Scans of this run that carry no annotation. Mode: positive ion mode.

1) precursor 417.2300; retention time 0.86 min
Mass;Rel. Int. [%]
70.0666;5
91.0543;4
119.0494;10
129.0673;5
129.1018;24
136.0757;100
137.0780;12
147.0426;6
169.1328;15
181.0969;14
197.1275;4
202.0876;3
239.1145;4
239.1528;8
240.0989;3
240.1355;10
286.1766;7
351.1657;3

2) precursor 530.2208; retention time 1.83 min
Mass;Rel. Int. [%]
296.1176;11
413.1797;4
500.2142;4
512.2139;9
530.2231;100

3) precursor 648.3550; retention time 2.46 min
Mass;Rel. Int. [%]
117.1021;16
134.0787;6
200.1399;10
201.1225;6
203.0996;8
211.1073;15
221.1127;12
228.1335;100
229.1366;13
286.1385;8
312.1564;5
322.1583;6
327.2029;22
328.2056;6
329.1824;7
428.2478;14
612.3285;7
648.3554;6

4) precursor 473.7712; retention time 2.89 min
Mass;Rel. Int. [%]
91.0548;5
119.0490;8
129.0660;4
129.1022;22
132.1016;8
136.0754;100
137.0788;11
147.0434;9
169.1330;19
181.0969;18
197.1282;11
202.0861;4
203.1391;6
239.1498;10
240.1341;11
268.1674;8
292.1285;7
399.2601;7

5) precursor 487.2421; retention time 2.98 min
Mass;Rel. Int. [%]
119.0489;10
120.0804;6
129.1017;14
136.0753;100
137.0785;10
147.0439;11
165.0539;6
181.0970;15
182.0810;6
198.1233;5
226.1176;12
239.1506;6
240.1339;8
292.1288;14
293.1150;7
390.1648;12
404.2282;6
407.1913;12

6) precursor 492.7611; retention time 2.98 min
Mass;Rel. Int. [%]
86.0989;11
119.0481;11
120.0799;10
129.1021;20
136.0736;18
155.1183;27
182.0838;12
185.1644;18
214.1929;10
227.1131;12
229.2005;18
251.0705;29
265.0862;100
266.0885;15
366.1601;8
450.2369;15
464.2559;18
476.2530;13

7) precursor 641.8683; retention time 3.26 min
Mass;Rel. Int. [%]
70.0659;5
86.0954;6
102.0528;3
129.1008;12
130.0507;4
147.0750;19
148.0806;3
173.1276;12
201.1232;7
216.0944;8
216.1322;5
227.0987;4
244.1274;100
245.1299;10
270.1801;4
302.1655;7
303.1306;4
549.6468;4

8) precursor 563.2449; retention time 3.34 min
Mass;Rel. Int. [%]
86.0955;8
120.0796;100
121.0831;9
129.1010;7
136.0742;80
137.0772;8
175.0894;6
182.0797;13
183.1475;9
203.0828;10
207.1109;68
208.1143;9
211.1417;7
235.1050;25
283.1410;11
300.1885;9
329.1466;28
330.1501;6

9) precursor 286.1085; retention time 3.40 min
Mass;Rel. Int. [%]
107.0844;4
117.0683;4
123.0432;11
124.0496;4
135.0791;32
136.0840;4
139.0201;4
140.9985;7
149.0583;10
151.0563;7
155.0151;9
163.0739;100
164.0815;87
165.0847;9
169.0678;6
179.0495;7
197.0614;52
198.0637;4

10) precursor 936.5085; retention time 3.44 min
Mass;Rel. Int. [%]
129.1017;9
147.0755;7
173.1272;19
201.1220;12
226.1165;15
354.2113;21
357.2100;6
425.2468;11
524.3150;14
730.4056;11
732.4273;27
732.9285;17
733.4291;9
781.9604;27
782.4623;26
782.9629;14
843.4864;13
936.5082;100

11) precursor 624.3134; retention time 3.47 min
Mass;Rel. Int. [%]
86.0960;1
132.1015;2
217.0804;3
217.1318;1
219.1327;3
245.0744;3
331.9519;1
393.9672;2
413.9748;1
415.9682;1
455.9850;2
475.9900;3
477.9849;4
540.0021;11
541.0039;1
558.0122;4
622.0244;100

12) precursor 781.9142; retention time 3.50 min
Mass;Rel. Int. [%]
129.1013;32
136.0743;100
181.0959;78
229.0925;39
239.1484;34
240.1338;33
243.0880;38
243.1057;36
257.1591;47
268.1635;49
276.1330;44
277.1172;54
292.1278;92
294.1425;49
357.1489;44
381.2469;38
420.1837;45
781.9189;41

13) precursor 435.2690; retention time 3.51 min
Mass;Rel. Int. [%]
86.0955;16
112.0853;12
120.0814;18
129.1053;8
147.0427;21
153.0176;34
175.1168;22
183.1486;9
185.0999;10
253.1643;44
271.1761;9
273.0740;94
274.0750;14
288.2012;100
289.2039;22
305.1561;29
322.1829;15
435.2671;78

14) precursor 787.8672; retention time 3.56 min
Mass;Rel. Int. [%]
70.0658;5
136.0746;23
183.1483;5
203.1014;100
204.1037;10
211.1432;4
268.1652;4
274.1371;7
299.1374;38
300.1393;9
327.1320;39
328.1368;7
351.2011;5
369.2115;5
426.2002;9
479.2583;3
497.2688;8
660.3310;4

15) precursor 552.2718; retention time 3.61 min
Mass;Rel. Int. [%]
101.0712;5
136.0749;100
137.0780;9
165.0539;11
182.0799;17
183.1483;24
211.1430;14
247.1070;8
268.1635;15
292.1277;11
293.1122;15
299.1375;51
300.1396;10
327.1326;23
328.1354;5
351.2011;11
369.2117;7
426.1997;4

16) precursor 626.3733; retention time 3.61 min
Mass;Rel. Int. [%]
84.0810;7
129.1017;42
230.1491;27
231.1509;6
233.1281;7
256.1660;8
261.1232;9
311.2062;8
329.2168;30
369.2460;8
442.2997;7
499.2650;6
516.2876;5
541.0060;11
622.0262;8
623.0300;100
624.0300;28
626.3748;6

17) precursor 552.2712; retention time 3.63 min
Mass;Rel. Int. [%]
101.0711;6
136.0749;100
137.0780;9
165.0538;13
182.0807;17
183.1486;26
211.1424;13
247.1061;8
268.1637;14
292.1277;11
293.1101;11
299.1371;50
300.1416;9
327.1320;23
328.1321;5
351.2013;11
369.2110;6
426.1982;5

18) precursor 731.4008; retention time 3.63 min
Mass;Rel. Int. [%]
70.0657;16
86.0973;18
129.1020;19
130.0490;45
147.0755;57
169.1326;100
183.1481;18
185.1634;79
197.1271;58
213.1218;30
213.1583;38
241.1179;29
369.2119;45
371.1898;17
422.2393;16
440.2489;45
539.3148;43
636.3646;17

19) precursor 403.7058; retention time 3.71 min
Mass;Rel. Int. [%]
70.0658;18
103.0546;3
120.0798;100
121.0835;10
129.1008;7
136.0761;4
141.1020;17
169.0959;16
217.1325;26
218.1340;4
219.1480;47
220.1514;8
222.1246;3
245.1130;28
247.1420;30
248.1453;4
300.1675;5
318.1804;5

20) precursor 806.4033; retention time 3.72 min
Mass;Rel. Int. [%]
120.0800;8
169.0960;7
217.1324;13
219.1485;7
245.1121;100
246.1152;11
247.1428;12
288.1673;4
316.1626;8
318.1785;9
392.1798;8
415.2306;6
489.2316;34
490.2330;9
534.3047;4
560.2689;12
562.3008;7
806.4044;13

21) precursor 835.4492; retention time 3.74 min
Mass;Rel. Int. [%]
136.0745;59
240.0960;16
242.1474;15
243.1325;31
258.1065;13
260.1582;25
334.1735;85
335.1761;16
371.1898;26
372.1781;12
389.2000;21
419.2621;18
447.2568;19
463.2153;24
548.3030;15
576.2983;33
704.3564;26
835.4492;100

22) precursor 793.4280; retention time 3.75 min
Mass;Rel. Int. [%]
120.0787;15
129.1012;24
136.0743;53
183.1473;38
211.1405;24
235.1423;55
244.1269;15
263.1381;20
292.1279;20
293.1116;22
310.1378;17
339.2009;12
350.1700;15
520.2715;23
659.7948;100
660.2958;70
660.7971;31
793.4295;35

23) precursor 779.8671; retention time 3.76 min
Mass;Rel. Int. [%]
120.0799;9
136.0739;28
157.0955;17
166.0843;12
183.1476;11
185.0902;29
211.1421;8
235.1417;28
253.1158;22
263.1364;13
268.1625;8
332.1568;7
350.1677;100
351.1714;22
369.2095;10
421.2036;10
497.2670;14
660.3283;8

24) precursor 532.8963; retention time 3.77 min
Mass;Rel. Int. [%]
70.0648;7
120.0794;24
129.1008;15
136.0742;100
137.0769;12
165.0535;5
182.0792;6
183.1468;11
235.1419;28
236.1456;5
378.1561;4
399.6719;10
400.1716;5
421.6854;6
435.6648;7
436.1659;5
457.6772;10
458.1759;6

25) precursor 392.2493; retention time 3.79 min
Mass;Rel. Int. [%]
86.0958;14
103.0530;3
120.0791;100
121.0823;9
132.0997;2
199.1783;2
233.1619;29
234.1651;4
245.1827;8
261.1556;3

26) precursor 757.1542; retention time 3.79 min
Mass;Rel. Int. [%]
101.0698;16
120.0793;56
129.1000;25
166.0841;100
173.1259;49
183.1464;11
201.1204;29
216.0955;14
226.1149;33
237.1200;48
347.1653;13
354.2089;38
425.2454;22
470.7738;12
524.3105;16
730.3988;24
732.4225;16
732.9236;15

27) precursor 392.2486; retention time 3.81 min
Mass;Rel. Int. [%]
86.0957;16
103.0527;3
120.0789;100
121.0820;9
132.1000;2
233.1610;19
234.1641;3
245.1819;5
261.1560;2

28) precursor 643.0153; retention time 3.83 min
Mass;Rel. Int. [%]
86.0961;17
101.0693;13
129.0993;13
136.0734;100
155.0789;25
175.1164;19
183.1459;30
211.1410;16
240.1659;13
249.1552;57
250.1571;13
266.1089;17
268.1617;24
310.2082;12
351.1970;34
379.1926;13
464.7469;16
530.3326;25

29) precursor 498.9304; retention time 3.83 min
Mass;Rel. Int. [%]
70.0658;10
120.0787;100
121.0822;8
129.1004;28
141.1005;14
169.0938;15
186.1203;13
199.1045;12
217.1298;26
219.1455;37
220.1501;6
227.0989;33
245.1249;11
247.1391;15
258.1387;8
326.1652;9
461.2651;11
467.2482;6

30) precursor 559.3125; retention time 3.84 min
Mass;Rel. Int. [%]
72.0805;19
86.0952;48
120.0786;14
185.1618;100
200.1362;22
213.1564;35
216.0957;18
226.0772;15
228.1303;20
244.0882;57
253.1611;13
305.1555;18
322.1814;26
357.1729;15
358.1283;34
435.2635;28
471.2116;15
548.3453;19

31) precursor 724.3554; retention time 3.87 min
Mass;Rel. Int. [%]
86.0954;19
132.0992;17
169.1302;60
187.1407;19
197.1245;48
215.1350;26
216.0937;18
233.1447;100
245.1237;18
285.1133;18
326.1653;75
327.1667;19
457.1976;17
475.2105;23
542.7408;28
543.2418;18
570.2816;19
671.3266;17

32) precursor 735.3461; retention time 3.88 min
Mass;Rel. Int. [%]
70.0651;10
136.0722;10
169.1304;100
170.1338;10
197.1250;61
198.1283;7
233.1450;27
279.1287;21
307.1241;16
326.1653;55
327.1661;12
436.1624;7
495.8886;12
519.7973;9
542.7408;7
729.3922;17
730.3923;8
735.3459;40

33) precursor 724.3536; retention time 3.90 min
Mass;Rel. Int. [%]
86.0953;27
132.0986;25
169.1298;68
187.1392;24
197.1244;65
215.1349;33
216.0934;22
217.1289;22
233.1442;100
245.1230;21
285.1138;21
326.1650;83
327.1662;25
328.1592;20
346.1697;21
475.2086;24
542.7406;26
570.2790;25

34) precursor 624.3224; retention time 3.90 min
Mass;Rel. Int. [%]
110.0689;2
116.0685;4
171.0723;2
183.1452;1
189.0833;2
201.1194;4
217.0770;4
229.1128;2
393.9619;2
413.9684;1
415.9612;2
455.9768;2
475.9827;2
477.9781;4
539.9943;11
540.9964;1
558.0047;4
622.0151;100

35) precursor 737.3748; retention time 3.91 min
Mass;Rel. Int. [%]
86.0952;17
136.0716;35
169.1302;52
188.0650;13
197.1252;39
202.0800;12
279.1279;100
280.1290;18
307.1219;49
310.2062;12
326.1657;15
436.1624;31
519.7973;27
520.2979;17
672.3699;19
729.3871;56
730.3906;36
737.3788;12

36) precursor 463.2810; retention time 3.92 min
Mass;Rel. Int. [%]
86.0949;20
87.0980;2
103.0515;1
120.0779;100
121.0811;10
132.0987;4
191.1132;91
192.1162;12
199.1758;2
219.1074;41
220.1104;6
233.1592;11
234.1630;2
245.1800;23
246.1834;3
261.1530;4
332.1887;3

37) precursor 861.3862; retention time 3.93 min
Mass;Rel. Int. [%]
136.0726;18
157.0937;10
166.0825;5
185.0877;23
253.1120;17
268.1592;5
299.1319;38
300.1353;8
327.1261;52
328.1297;11
332.1526;5
350.1628;100
351.1663;22
369.2050;6
421.1981;9
426.1921;15
497.2599;8
660.3195;6

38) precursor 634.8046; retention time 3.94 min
Mass;Rel. Int. [%]
70.0649;14
86.0949;8
129.0978;12
132.0769;10
136.0724;18
183.1460;13
233.1232;8
243.1004;13
261.1167;11
279.1265;100
280.1301;20
329.2113;8
342.1718;14
357.1412;18
470.2252;12
471.2274;7
504.2021;9
617.2911;9

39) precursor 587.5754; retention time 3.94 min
Mass;Rel. Int. [%]
119.0461;5
120.0786;5
136.0723;100
137.0752;8
183.1450;5
235.1390;4
299.1310;24
300.1351;6
327.1274;8
371.2492;19
372.2542;6
399.6659;6
421.6802;4
435.6589;4
436.1637;3
457.6703;6
458.1735;4
572.2184;3

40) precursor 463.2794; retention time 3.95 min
Mass;Rel. Int. [%]
86.0948;21
87.0980;2
103.0515;1
120.0776;100
121.0807;9
132.0985;3
191.1129;81
192.1160;11
199.1755;2
219.1068;32
220.1100;4
233.1584;9
234.1617;1
245.1794;17
246.1830;3
261.1524;3
332.1876;2

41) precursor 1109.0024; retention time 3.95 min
Mass;Rel. Int. [%]
183.1445;15
211.1385;23
212.0974;37
316.1415;10
318.1730;8
415.2233;91
416.2263;22
422.2288;13
527.2324;11
546.2606;10
737.3639;10
845.3876;14
845.8895;12
950.9328;50
951.4351;46
951.9360;26
952.4376;13
1109.0027;100

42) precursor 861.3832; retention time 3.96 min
Mass;Rel. Int. [%]
136.0719;19
157.0929;10
166.0819;5
183.1442;5
185.0871;22
253.1111;17
299.1311;40
300.1356;8
327.1253;51
328.1287;12
332.1518;5
350.1619;100
351.1650;21
369.2039;6
421.1980;9
426.1912;13
497.2571;9
660.3176;6

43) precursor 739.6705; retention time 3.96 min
Mass;Rel. Int. [%]
86.0946;13
146.0566;13
159.0876;17
167.0774;6
183.1445;36
184.1028;10
188.0651;100
189.0683;12
203.0613;10
205.0917;41
211.1381;20
212.0973;54
309.1487;8
316.1404;10
318.1724;10
415.2225;23
416.2241;6
422.2279;9

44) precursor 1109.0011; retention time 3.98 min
Mass;Rel. Int. [%]
183.1442;20
211.1382;30
212.0971;46
316.1411;11
318.1729;9
413.1922;8
415.2227;100
416.2260;23
422.2279;14
527.2307;11
546.2603;9
737.3619;8
845.3868;10
950.9322;37
951.4332;33
951.9347;20
952.4344;9
1109.0006;62

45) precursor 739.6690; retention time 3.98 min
Mass;Rel. Int. [%]
86.0942;17
129.0993;12
146.0549;13
159.0876;20
183.1436;37
184.1033;14
188.0656;100
189.0691;13
203.0616;17
205.0920;45
206.0931;9
211.1377;18
212.0967;55
309.1462;9
318.1716;12
415.2222;26
422.2310;9
462.2502;9

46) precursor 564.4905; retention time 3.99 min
Mass;Rel. Int. [%]
84.0434;7
86.0941;9
101.0695;8
118.0825;9
119.0445;7
120.0773;38
129.0984;29
136.0719;100
137.0756;10
183.1449;29
188.0656;12
207.1081;11
211.1403;11
212.0966;13
235.1009;7
244.1229;12
281.1426;14
339.1936;10

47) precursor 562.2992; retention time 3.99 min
Mass;Rel. Int. [%]
86.0937;10
101.0686;12
118.0829;10
120.0774;33
129.0985;25
136.0716;100
137.0760;11
183.1445;32
207.1060;11
211.1389;10
247.1010;9
281.1424;12
339.1914;9
444.2361;9
511.7720;8
519.7903;9
560.2939;28
560.7972;10

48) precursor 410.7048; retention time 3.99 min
Mass;Rel. Int. [%]
70.0635;3
117.0311;10
120.0771;24
144.0565;3
145.0249;45
147.0401;48
148.0440;5
149.0544;5
177.0497;100
178.0541;9
217.1296;5
218.1117;9
219.1428;5
235.1360;8
247.1353;4
259.1153;4
265.1453;6

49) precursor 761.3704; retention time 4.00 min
Mass;Rel. Int. [%]
120.0770;53
159.1078;37
226.1115;31
269.0977;45
295.1324;31
323.1609;54
380.1609;47
392.1809;100
397.1534;40
410.1902;52
485.2259;46
485.7277;30
640.3474;45
673.3211;41
682.3294;43
682.8320;37
747.8472;36
748.3476;33

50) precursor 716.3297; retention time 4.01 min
Mass;Rel. Int. [%]
70.0643;12
86.0958;13
136.0719;49
182.0769;21
228.1276;14
233.1220;100
234.1255;18
261.1155;63
262.1185;16
342.1692;11
345.1330;38
357.1404;19
359.1904;12
390.1650;15
442.1839;73
443.1859;14
470.2209;20
617.2836;22

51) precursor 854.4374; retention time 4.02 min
Mass;Rel. Int. [%]
86.0946;19
130.0467;33
136.0721;40
147.0719;57
159.0869;100
183.1452;25
211.1372;42
233.1221;27
261.1156;42
299.0934;22
316.1207;52
333.1463;98
334.1458;17
374.1951;21
424.1750;24
443.1895;17
527.2693;19
854.4364;36

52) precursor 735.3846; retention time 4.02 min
Mass;Rel. Int. [%]
86.0932;14
120.0770;100
121.0796;14
129.0975;34
136.0728;19
191.1115;20
216.0914;26
216.1291;22
217.1289;16
226.1116;34
279.1632;32
354.2003;18
427.2395;46
530.2739;18
632.3578;16
643.3597;34
681.8851;21
682.3915;26

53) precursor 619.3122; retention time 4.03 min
Mass;Rel. Int. [%]
120.0764;79
141.0970;10
169.0908;16
199.1002;11
204.1267;16
217.1255;35
219.1412;100
220.1439;14
227.0945;42
245.1199;20
247.1351;55
326.1593;32
351.1907;23
450.2552;12
460.7310;16
477.9722;10
539.9871;29
557.9973;10

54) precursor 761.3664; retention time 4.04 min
Mass;Rel. Int. [%]
120.0759;39
159.1085;29
187.1005;30
269.0963;44
295.1291;39
323.1594;63
380.1582;44
392.1785;100
397.1508;42
410.1886;51
485.2229;55
640.3436;46
673.3165;51
682.3241;48
682.8292;33
747.8424;39
748.3442;44
759.3068;29

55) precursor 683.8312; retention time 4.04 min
Mass;Rel. Int. [%]
120.0764;77
129.0965;27
169.0903;16
186.1167;19
187.1373;15
199.1011;20
217.1261;34
219.1421;100
227.0945;51
245.1203;16
247.1355;62
318.1691;21
326.1604;34
333.1667;16
372.1992;32
480.2266;16
560.7661;17
561.2696;17

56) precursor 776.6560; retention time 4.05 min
Mass;Rel. Int. [%]
86.0928;16
131.1125;25
136.0701;75
155.0756;25
175.1103;16
183.1426;24
225.1160;18
242.1414;100
249.1503;66
268.1570;25
277.1439;23
292.1184;22
351.1911;29
379.1836;16
405.1983;58
518.2772;19
761.4020;18
761.9008;22

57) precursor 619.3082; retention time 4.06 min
Mass;Rel. Int. [%]
120.0758;93
169.0902;16
199.0995;16
204.1257;18
217.1241;38
219.1399;100
220.1423;17
227.0925;54
245.1172;23
247.1332;57
326.1565;39
351.1872;27
450.2530;12
460.7302;13
475.9732;15
477.9688;25
539.9839;67
557.9924;23

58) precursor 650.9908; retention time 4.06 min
Mass;Rel. Int. [%]
70.0637;7
120.0756;100
121.0791;9
129.0967;11
141.0955;15
169.0902;22
186.1155;7
199.0988;19
217.1243;38
219.1397;94
220.1425;16
227.0927;38
245.1174;18
247.1338;49
248.1362;9
318.1667;8
326.1570;18
473.2180;7

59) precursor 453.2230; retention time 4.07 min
Mass;Rel. Int. [%]
70.0632;17
118.0804;12
120.0758;100
121.0774;11
130.0434;13
141.0962;23
147.0716;14
169.0890;24
199.0983;26
217.1238;43
219.1402;63
220.1361;12
227.0936;19
229.1072;16
245.1169;18
247.1329;27
318.1636;14
344.1652;17

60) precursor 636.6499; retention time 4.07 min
Mass;Rel. Int. [%]
86.0931;15
102.0504;10
110.0663;11
115.0811;9
226.1072;14
228.1240;11
244.0823;13
266.1135;27
322.1742;12
323.1319;24
331.1610;10
355.1463;18
395.6805;15
396.1791;9
408.2169;26
435.2532;11
436.2125;100
437.2148;26

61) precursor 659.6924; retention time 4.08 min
Mass;Rel. Int. [%]
86.0927;15
101.0669;21
129.0969;100
130.0591;36
159.0845;98
200.1303;34
231.1608;20
298.1066;20
315.1310;19
439.7275;49
440.2288;25
496.2680;31
539.2888;34
539.7894;18
595.8273;29
596.3315;22
652.3707;16
652.8683;16

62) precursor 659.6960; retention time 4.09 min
Mass;Rel. Int. [%]
86.0937;20
101.0672;20
129.0974;99
130.0603;35
159.0857;100
200.1322;32
231.1622;21
298.1084;18
315.1335;19
439.7294;48
440.2321;25
496.2691;28
496.7694;16
539.2914;26
539.7897;18
595.8314;23
596.3327;20
652.3714;13

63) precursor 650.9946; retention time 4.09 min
Mass;Rel. Int. [%]
70.0636;8
120.0761;100
121.0799;12
129.0974;13
141.0975;16
169.0907;20
186.1169;7
199.1007;15
217.1255;34
219.1406;82
220.1446;13
227.0944;34
230.1042;13
245.1189;18
247.1345;40
248.1378;8
318.1679;8
326.1581;18

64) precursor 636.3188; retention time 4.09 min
Mass;Rel. Int. [%]
84.0425;17
86.0946;24
102.0514;20
110.0676;19
129.0984;30
159.0858;18
173.1216;24
216.0915;17
226.1097;22
266.1153;36
322.1733;20
323.1367;22
355.1472;28
395.6799;20
408.2244;29
436.2134;100
437.2188;36
503.7747;18

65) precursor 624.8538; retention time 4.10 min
Mass;Rel. Int. [%]
120.0765;1
136.0693;1
169.1276;2
197.1213;1
331.9418;1
393.9567;2
413.9590;1
415.9577;2
455.9698;2
475.9756;3
477.9712;4
539.9858;11
540.9894;1
557.9956;4
622.0060;100
623.0088;16

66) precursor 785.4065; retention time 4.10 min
Mass;Rel. Int. [%]
70.0632;20
120.0763;84
129.0969;24
136.0713;78
173.1227;24
226.1109;21
233.1195;100
261.1148;53
279.1608;37
292.1184;22
345.1330;39
354.2004;30
425.2329;16
442.1814;76
443.1817;19
699.8515;16
732.4009;18
781.9384;17

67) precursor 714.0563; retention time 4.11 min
Mass;Rel. Int. [%]
86.0946;13
101.0687;19
129.0988;100
130.0616;32
136.0716;20
159.0872;98
200.1340;31
204.1073;13
231.1648;26
298.1103;25
315.1371;26
439.7350;14
620.8260;44
621.3275;33
621.8284;15
677.3663;40
677.8688;34
678.3691;15

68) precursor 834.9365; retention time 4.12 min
Mass;Rel. Int. [%]
136.0719;70
169.1286;22
181.0920;44
197.1231;22
229.1481;62
258.1018;14
264.1273;12
275.0954;19
292.1214;100
293.1248;15
421.1602;60
422.1644;15
617.2751;10
624.8597;33
625.3613;23
625.8640;12
730.3571;14
834.9365;64

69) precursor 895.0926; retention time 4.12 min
Mass;Rel. Int. [%]
120.0773;22
295.1316;21
315.1367;40
323.1631;49
355.2249;69
392.1822;68
395.2187;25
410.1926;42
491.2478;30
526.2567;23
541.2990;24
640.3498;100
641.3520;44
669.3529;38
673.3250;22
685.8058;26
768.4203;50
883.4111;20

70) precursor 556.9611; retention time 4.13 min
Mass;Rel. Int. [%]
70.0632;12
86.0944;12
120.0771;12
136.0710;100
137.0729;8
155.0770;16
169.1290;40
181.0921;53
197.1226;19
209.0853;8
229.1482;87
230.1531;8
258.0687;8
264.1285;9
275.0957;15
292.1227;44
410.2362;14
421.1597;16

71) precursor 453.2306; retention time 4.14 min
Mass;Rel. Int. [%]
70.0641;15
86.0945;19
101.0681;12
120.0776;100
121.0809;13
130.0611;16
143.1146;15
159.0871;16
166.0821;42
171.1079;13
199.1018;33
199.1747;13
217.1274;75
218.1312;12
227.0964;64
245.1219;45
268.1594;12
326.1620;20

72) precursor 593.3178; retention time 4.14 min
Mass;Rel. Int. [%]
343.1564;100
344.1625;55
345.1663;11
346.1696;1
466.2213;6
467.2282;6
468.2364;10
469.2428;8
470.2481;2
591.3019;19
593.3171;15

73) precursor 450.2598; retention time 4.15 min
Mass;Rel. Int. [%]
70.0643;13
72.0799;15
86.0947;15
120.0775;100
130.0607;12
143.1148;13
159.0877;17
166.0818;40
199.1024;33
199.1756;16
217.1276;70
227.0969;51
242.1442;12
245.1219;47
268.1575;12
315.1377;12
326.1628;21
355.2255;14

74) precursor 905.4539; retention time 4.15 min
Mass;Rel. Int. [%]
199.1025;7
217.1278;15
227.0968;36
245.1220;17
265.1478;8
268.1585;14
326.1624;41
327.1657;7
387.2287;6
471.2115;15
491.2370;100
492.2400;28
570.2772;16
735.3520;70
736.3541;33
737.3581;7
740.3775;13
905.4523;37

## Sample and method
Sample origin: Mus musculus
Mass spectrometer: impact
Preparation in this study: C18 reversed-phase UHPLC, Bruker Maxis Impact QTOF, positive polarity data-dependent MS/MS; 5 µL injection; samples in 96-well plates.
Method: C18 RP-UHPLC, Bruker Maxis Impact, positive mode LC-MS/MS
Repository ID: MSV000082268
